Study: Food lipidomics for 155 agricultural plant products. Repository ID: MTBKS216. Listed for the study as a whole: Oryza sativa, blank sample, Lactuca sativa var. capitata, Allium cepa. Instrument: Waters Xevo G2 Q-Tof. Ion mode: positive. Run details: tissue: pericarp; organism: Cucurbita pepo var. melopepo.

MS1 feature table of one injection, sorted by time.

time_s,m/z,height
411,167.037,2.8e2
412,589.537,9.0e2
412,907.259,6.5e2
412,571.510,5.7e2
412,171.135,3.6e2
412,785.582,3.6e2
412,870.622,3.3e2
412,710.489,5.9e2
412,778.551,5.9e2
412,842.603,4.1e2
412,778.633,3.6e2
413,1466.004,1.3e3
413,829.714,1.2e3
413,595.478,1.1e3
413,552.418,5.4e2
413,663.428,5.2e2
413,536.431,4.6e2
413,795.625,2.8e2
414,616.591,4.6e2
414,909.261,3.7e2
414,277.217,2.5e2
415,892.532,8.2e2
415,207.161,4.0e2
415,663.437,3.8e2
415,901.536,2.7e2
415,894.539,7.1e2
415,338.341,5.3e2
415,714.511,4.0e2
415,908.527,3.5e2
416,690.509,9.4e2
416,888.740,7.2e2
416,1445.941,6.0e2
416,580.462,5.8e2
416,595.490,5.2e2
416,1467.017,4.8e2
416,784.569,4.3e2
416,847.727,3.3e2
416,749.637,2.8e2
416,779.535,2.5e2
416,588.575,2.5e2
